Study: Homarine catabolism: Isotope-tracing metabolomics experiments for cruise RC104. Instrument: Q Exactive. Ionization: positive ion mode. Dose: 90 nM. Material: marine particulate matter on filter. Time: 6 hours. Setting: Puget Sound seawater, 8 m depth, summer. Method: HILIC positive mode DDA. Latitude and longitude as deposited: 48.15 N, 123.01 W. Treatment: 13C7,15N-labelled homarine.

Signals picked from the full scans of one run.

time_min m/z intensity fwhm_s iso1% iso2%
12.40 228.031 1.1e4 18 - -
12.40 323.097 1.0e4 12 - -
12.40 212.053 8.5e3 20 - -
12.40 381.079 8.4e3 14 - -
12.42 261.108 6.4e4 15 17 -
12.42 233.038 6.0e4 20 12 13
12.42 365.105 5.2e4 18 15 -
12.42 249.016 4.0e4 21 - -
12.42 308.040 3.5e4 21 - -
12.42 192.024 2.9e4 20 - -
12.42 527.158 2.6e4 12 - -
12.42 285.144 2.2e4 11 - -
12.42 88.052 2.0e4 18 - -
12.42 339.065 1.8e4 15 - -
12.42 174.076 1.6e4 10 - -
12.42 180.109 1.5e4 88 - -
12.42 189.207 1.4e4 23 - -
12.42 103.052 1.4e4 17 - -
12.42 134.057 1.4e4 12 - -
12.42 357.026 1.2e4 23 - -
12.42 85.029 1.1e4 24 - -
12.42 355.042 1.0e4 15 - -
12.42 239.052 9.5e3 23 - -
12.42 238.055 9.0e3 15 - -
12.42 198.128 8.7e3 102 - -
12.42 185.024 8.2e3 13 - -
12.42 339.074 6.6e3 11 - -
12.45 307.006 2.5e4 22 - -
12.45 232.004 1.8e4 24 - -
12.45 234.077 1.0e4 18 - -
12.45 523.206 1.0e4 35 - -
12.45 139.988 9.6e3 110 - -
12.45 103.087 8.5e3 74 - -
12.45 77.039 8.1e3 21 - -
12.45 324.018 8.0e3 21 - -
12.45 270.148 7.0e3 28 - -
12.45 322.100 6.7e3 14 - -
12.47 292.063 1.6e4 23 - -
12.47 216.073 1.2e4 20 - -
12.47 352.030 1.0e4 18 - -
12.47 259.030 8.1e3 14 - -
12.49 94.546 3.8e4 20 - -
12.49 131.118 2.4e4 178 - -
12.49 325.113 7.3e3 6 - -
12.52 522.203 3.8e4 37 - -
12.52 291.029 1.4e4 24 - -
12.52 107.061 8.4e3 37 - -
12.52 253.080 7.7e3 15 - -
12.54 382.065 1.2e4 16 - -
12.54 198.085 1.1e4 13 - -
12.54 98.061 1.0e4 26 - -
12.54 117.103 9.2e3 36 - -
12.57 140.015 2.4e4 181 - -
12.57 265.080 1.9e4 23 - -
12.57 113.071 1.8e4 23 - -
12.57 206.055 1.7e4 23 - -
12.57 340.982 7.9e3 23 - -
12.59 336.096 6.7e4 16 - -
12.59 144.066 2.7e4 17 - -
12.59 341.051 1.1e4 17 - -
12.59 220.082 9.4e3 14 - -
12.59 392.288 6.6e3 26 - -
12.61 388.181 2.5e4 34 - -
12.61 246.156 1.4e4 21 - -
12.64 86.097 2.2e4 104 - -
12.64 398.043 1.0e4 17 - -
12.64 239.099 8.9e3 9 - -
12.64 321.037 8.9e3 19 - -
12.66 95.050 3.3e4 8 - -
12.66 281.057 1.1e4 19 - -
12.66 325.113 7.1e3 13 - -
12.68 396.970 1.0e4 85 - -
12.68 294.025 6.9e3 17 - -
12.71 223.021 8.8e3 111 - -
12.71 139.055 8.7e3 14 - -
12.71 172.153 7.6e3 32 - -
12.71 184.181 7.0e3 42 - -
12.71 138.058 6.7e3 14 - -
12.71 115.059 6.6e3 16 - -
12.73 238.067 1.3e4 21 - -
12.73 154.005 8.3e3 40 - -
12.73 120.102 7.3e3 24 - -
12.73 99.092 6.9e3 20 - -
12.73 115.557 6.7e3 17 - -
12.75 126.041 2.6e4 178 - -
12.75 197.041 1.6e4 19 - -
12.75 219.023 1.5e4 21 - -
12.75 201.035 8.8e3 23 - -
12.75 314.966 8.6e3 108 - -
12.75 193.134 7.4e3 125 - -
12.78 305.072 8.0e3 20 - -
12.78 95.086 7.5e3 16 - -
12.81 684.256 3.5e4 29 26 -
12.81 98.985 2.8e4 29 - -
12.81 254.045 1.4e4 20 - -
12.83 173.021 2.1e4 20 - -
12.83 213.018 9.7e3 20 - -
12.83 292.991 8.6e3 19 - -
12.83 147.008 7.8e3 33 - -
12.85 235.000 1.0e4 17 - -
